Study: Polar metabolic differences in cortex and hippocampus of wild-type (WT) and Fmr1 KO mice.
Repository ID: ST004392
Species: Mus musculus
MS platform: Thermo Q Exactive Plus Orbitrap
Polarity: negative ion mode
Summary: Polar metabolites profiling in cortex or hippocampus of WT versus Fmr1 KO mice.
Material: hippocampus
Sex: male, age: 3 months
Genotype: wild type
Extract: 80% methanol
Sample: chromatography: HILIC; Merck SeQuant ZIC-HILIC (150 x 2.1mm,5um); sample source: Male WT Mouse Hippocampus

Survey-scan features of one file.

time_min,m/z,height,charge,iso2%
8.50,80.964,4.3e5,-,-
8.50,128.006,2.2e5,-,-
8.50,127.001,2.2e5,-,-
8.50,352.060,1.9e5,-,-
8.50,90.008,1.2e5,-,-
8.50,396.018,1.1e5,-,-
8.50,431.952,8.1e4,-,-
8.51,345.064,5.4e4,-,-
8.52,278.998,2.8e5,-,-
8.52,189.003,2.5e5,-,-
8.52,101.059,1.8e5,-,-
8.52,80.955,1.7e5,-,-
8.52,157.013,1.6e5,-,-
8.52,286.978,1.5e5,-,-
8.52,376.042,9.7e4,-,-
8.52,417.060,7.1e4,-,-
8.53,503.042,1.7e5,-,-
8.55,175.099,4.9e5,-,-
8.55,793.072,3.0e5,-,-
8.55,918.085,2.5e5,-,-
8.55,302.044,2.3e5,-,-
8.55,375.002,1.8e5,-,-
8.55,420.023,8.6e4,-,-
8.55,396.006,1.0e5,-,-
8.55,306.105,5.1e4,-,-
8.57,113.023,6.3e5,-,-
8.57,376.032,4.0e5,-,-
8.57,999.112,3.9e5,-,-
8.57,425.054,1.3e5,-,-
8.57,335.095,1.1e5,-,-
8.57,423.030,1.0e5,-,-
8.57,278.002,8.9e4,-,-
8.57,429.956,8.6e4,-,-
8.58,668.057,4.6e5,1,25
8.58,549.063,8.4e4,-,-
8.60,502.050,2.5e5,-,-
8.60,322.021,1.6e5,-,-
8.60,304.061,1.6e5,-,-
8.60,293.012,1.5e5,-,-
8.60,309.069,1.4e5,-,-
8.60,228.205,1.2e5,-,-
8.60,361.997,1.0e5,-,-
8.60,418.027,2.7e5,-,-
8.60,521.034,1.7e5,1,-
8.60,628.059,9.4e4,-,-
8.62,806.136,5.8e5,1,-
8.62,750.083,5.2e5,-,-
8.62,681.121,3.1e5,-,-
8.62,434.087,3.1e5,-,-
8.62,250.020,3.0e5,-,-
8.62,150.022,3.0e5,-,-
8.62,931.150,3.0e5,-,-
8.62,341.109,1.4e5,-,-
8.62,484.109,1.4e5,-,-
8.62,273.000,1.1e5,-,-
8.62,550.068,1.0e5,-,-
8.62,398.002,7.8e4,-,-
8.62,548.045,1.2e5,-,-
8.64,175.099,4.0e5,-,-
8.64,74.023,2.4e5,-,-
8.64,411.984,1.4e5,-,-
8.64,328.128,8.8e4,-,-
8.65,648.162,5.0e4,-,-
8.67,556.106,4.2e5,-,-
8.67,309.084,1.5e5,-,-
8.67,306.131,1.3e5,-,-
8.67,437.020,9.4e4,-,-
8.67,483.106,4.9e5,-,-
8.67,589.093,1.7e5,-,-
8.67,466.124,9.8e4,-,-
8.67,306.048,9.1e4,-,-
8.67,301.966,7.1e4,-,-
8.67,255.081,5.3e4,-,-
8.69,123.997,4.3e5,-,-
8.69,557.104,3.0e5,1,-
8.69,507.115,9.0e4,-,-
8.69,665.174,8.6e4,-,-
8.69,401.016,8.5e4,-,-
8.69,279.233,8.4e4,-,-
8.69,578.088,5.7e4,-,-
8.69,321.130,5.5e4,-,-
8.71,174.026,6.0e5,-,-
8.71,135.029,3.9e5,-,-
8.71,168.081,3.1e5,-,-
8.71,73.028,2.4e5,-,-
8.71,210.088,1.9e5,-,-
8.71,647.160,1.8e5,-,-
8.71,264.109,1.2e5,-,-
8.71,464.078,7.2e4,-,-
8.72,306.091,4.4e5,-,-
8.72,453.073,1.4e5,-,-
8.72,358.058,1.3e5,-,-
8.72,289.069,8.1e4,-,-
8.74,254.078,4.4e5,-,-
8.74,143.045,2.0e5,-,-
8.74,76.519,1.8e5,-,-
8.74,199.169,1.7e5,-,-
8.74,111.008,1.4e5,-,-
8.74,391.033,1.3e5,-,-
8.74,683.080,1.1e5,-,-
8.74,676.051,6.7e4,-,-
8.76,115.022,5.5e5,-,-
8.76,382.100,5.4e5,1,-
8.76,309.076,4.8e5,1,-
8.76,321.037,3.4e5,-,-
8.76,260.089,9.6e4,-,-
8.76,285.122,8.5e4,-,-
8.78,390.081,3.0e5,-,-
8.78,122.984,2.6e5,-,-
8.78,339.063,2.5e5,-,-
8.78,205.159,2.4e5,-,-
8.78,160.006,2.3e5,-,-
8.78,171.102,2.1e5,-,-
8.78,293.043,2.0e5,-,-
8.78,372.055,1.1e5,-,-
8.78,326.980,7.4e4,-,-
8.79,551.037,1.9e5,-,-
8.79,306.100,1.6e5,-,-
8.79,533.139,1.5e5,-,-
8.79,397.129,6.6e4,-,-
8.79,356.059,5.4e4,-,-
8.81,84.044,2.8e5,-,-
8.81,131.047,2.7e5,-,-
8.81,176.040,2.4e5,-,-
8.81,196.022,2.2e5,-,-
8.81,613.160,2.0e5,-,-
8.81,498.043,1.9e5,-,-
8.81,243.075,1.9e5,-,-
8.81,228.099,1.8e5,-,-
8.81,523.133,1.2e5,-,-
8.81,425.064,1.0e5,-,-
8.81,306.048,9.3e4,-,-
8.83,177.047,6.3e5,-,-
8.83,157.032,6.2e5,-,-
8.83,168.042,4.9e5,-,-
8.83,482.122,4.7e5,1,-
8.83,70.028,4.0e5,-,-
8.83,145.987,3.7e5,-,-
8.83,146.036,3.2e5,-,-
8.83,521.132,3.1e5,-,-
8.83,146.056,2.9e5,-,-
8.83,328.059,2.5e5,-,-
8.83,130.038,2.1e5,-,-
8.83,87.044,1.8e5,-,-
8.83,296.021,1.4e5,-,-
8.83,262.087,1.2e5,-,-
8.83,429.104,1.0e5,-,-
8.83,664.191,2.7e5,1,-
8.83,557.080,2.6e5,-,-
8.83,503.108,5.4e4,-,-
8.85,489.143,3.6e5,-,-
8.85,294.052,2.0e5,-,-
8.85,522.130,1.8e5,-,-
8.85,146.025,1.6e5,-,-
8.85,479.092,1.0e5,-,-
8.85,295.093,9.7e4,-,-
8.85,247.093,9.5e4,-,-
8.86,357.036,4.9e4,-,-
8.88,113.043,3.4e5,-,-
8.88,397.114,2.1e5,1,-
8.88,228.064,2.0e5,-,-
8.88,623.040,9.4e4,-,-
8.88,286.060,1.7e5,-,-
8.88,349.019,5.9e4,-,-
8.88,444.068,5.6e4,-,-
8.88,389.097,5.5e4,-,-
8.90,96.992,5.7e5,-,-
8.90,166.028,3.7e5,-,-
8.90,95.960,2.9e5,-,-
8.90,199.169,2.6e5,-,-
8.90,72.008,2.4e5,-,-
8.90,278.529,2.1e5,-,-
8.90,250.093,1.5e5,-,-
8.90,468.129,1.2e5,-,-
8.90,357.107,5.1e5,1,-
8.90,532.155,4.2e5,-,-
8.90,572.162,1.6e5,-,-
8.90,495.603,1.3e5,-,-
8.90,537.098,7.8e4,-,-
8.90,521.104,6.3e4,-,-
8.90,576.075,5.5e4,-,-
8.90,411.078,5.1e4,-,-
8.92,343.076,4.0e5,1,-
8.92,354.027,1.8e5,-,-
8.92,412.078,1.5e5,-,-
8.92,315.069,1.3e5,-,-
8.92,257.239,9.8e4,-,-
8.93,343.063,8.5e4,-,-
8.95,371.071,4.8e5,1,-
8.95,478.090,3.4e5,-,-
8.95,247.039,2.5e5,-,-
8.95,343.091,1.9e5,-,-
8.95,302.055,1.4e5,-,-
8.95,533.158,9.5e4,1,-
8.95,612.115,1.2e5,-,-
8.95,405.044,1.2e5,-,-
8.95,362.999,9.1e4,-,-
8.95,480.183,7.4e4,-,-
8.95,386.062,6.9e4,-,-
8.95,529.121,6.8e4,-,-
